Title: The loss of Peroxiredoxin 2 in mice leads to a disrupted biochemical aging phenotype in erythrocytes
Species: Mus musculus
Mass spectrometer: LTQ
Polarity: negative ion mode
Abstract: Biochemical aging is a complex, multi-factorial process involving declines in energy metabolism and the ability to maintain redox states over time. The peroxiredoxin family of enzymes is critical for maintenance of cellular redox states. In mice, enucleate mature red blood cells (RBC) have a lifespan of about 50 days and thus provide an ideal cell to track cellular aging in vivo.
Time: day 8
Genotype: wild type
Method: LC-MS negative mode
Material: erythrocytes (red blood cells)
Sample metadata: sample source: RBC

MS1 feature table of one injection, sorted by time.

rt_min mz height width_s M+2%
5.17 463.0 1.6e3 4 -
5.17 430.3 1.4e3 5 -
5.17 879.2 1.3e3 7 -
5.17 514.1 1.3e3 5 -
5.17 378.3 1.0e4 2 -
5.17 265.4 7.9e3 2 -
5.17 424.2 4.4e3 2 -
5.17 411.3 3.1e3 7 -
5.17 555.6 2.7e3 2 -
5.17 656.1 2.1e3 3 -
5.17 420.2 2.0e3 2 -
5.17 488.5 2.0e3 5 -
5.17 450.5 1.5e3 4 -
5.17 386.3 1.4e3 6 -
5.17 462.2 1.3e3 5 -
5.17 541.4 1.1e3 4 -
5.18 378.8 1.3e4 2 -
5.18 291.2 1.0e4 3 -
5.18 355.3 8.9e3 5 -
5.18 132.2 5.1e3 8 -
5.18 849.0 2.3e3 2 -
5.18 876.3 2.3e3 5 -
5.18 585.0 1.8e3 6 -
5.18 874.6 1.5e3 2 -
5.18 729.3 1.5e3 2 -
5.19 458.3 2.6e3 3 -
5.19 427.3 2.4e3 3 -
5.19 406.8 2.3e3 4 -
5.19 757.2 1.6e3 3 -
5.19 528.2 1.1e3 4 -
5.19 520.3 1.1e3 4 -
5.20 419.4 2.9e3 3 -
5.20 422.2 1.7e3 3 -
5.20 451.2 1.5e3 6 -
5.20 809.1 1.5e3 9 -
5.20 305.2 1.2e4 2 -
5.20 242.3 6.2e3 5 -
5.20 461.4 4.5e3 6 -
5.20 513.2 4.3e3 2 -
5.20 477.2 3.2e3 3 -
5.20 391.2 3.1e3 6 -
5.20 258.6 2.9e3 4 -
5.20 658.4 2.9e3 6 -
5.20 459.3 2.3e3 4 -
5.20 522.4 2.2e3 5 -
5.20 740.3 1.7e3 5 -
5.20 580.2 1.5e3 2 -
5.21 398.3 1.3e4 2 -
5.21 832.3 1.2e4 4 -
5.21 320.5 9.4e3 7 -
5.21 833.9 4.1e3 3 -
5.21 476.1 2.2e3 3 -
5.22 770.2 6.4e3 2 -
5.22 424.7 5.5e3 3 -
5.22 220.3 4.4e3 2 -
5.22 808.0 4.4e3 10 -
5.22 386.0 3.6e3 4 -
5.22 821.2 2.8e3 5 -
5.22 324.5 2.5e3 2 -
5.22 749.5 1.6e3 5 -
5.22 746.3 1.5e3 3 -
5.22 108.0 5.4e3 21 -
5.22 264.3 4.9e3 4 -
5.22 530.4 4.7e3 4 -
5.22 126.2 3.5e3 31 -
5.22 176.1 3.3e3 9 -
5.22 376.1 3.2e3 5 -
5.22 808.4 2.8e3 5 -
5.22 495.0 2.6e3 3 -
5.22 394.2 2.4e3 7 -
5.22 420.5 2.2e3 2 -
5.22 873.4 2.0e3 6 -
5.22 556.1 1.8e3 3 -
5.23 448.6 5.7e3 4 -
5.23 479.6 3.6e3 2 -
5.23 174.2 3.2e3 13 -
5.23 496.3 3.1e3 2 -
5.23 504.2 2.5e3 2 -
5.23 354.2 2.4e3 2 -
5.23 503.0 2.1e3 6 -
5.23 694.7 1.9e3 4 -
5.23 140.2 1.9e3 3 -
5.23 830.3 1.2e3 7 -
5.24 323.3 1.1e4 2 -
5.24 235.2 1.0e4 2 -
5.24 515.4 8.1e3 1 -
5.24 369.3 7.8e3 2 -
5.24 525.3 6.9e3 1 -
5.24 511.5 5.9e3 2 -
5.24 634.2 5.3e3 2 -
5.24 654.1 4.0e3 2 -
5.24 652.1 3.7e3 4 -
5.24 156.3 2.6e3 5 -
5.24 434.3 2.0e3 6 -
5.24 408.2 1.8e3 6 -
5.24 622.9 1.4e3 3 -
5.24 387.2 7.8e3 3 -
5.24 321.4 6.2e3 5 -
5.24 518.6 5.8e3 4 -
5.24 650.2 4.9e3 3 -
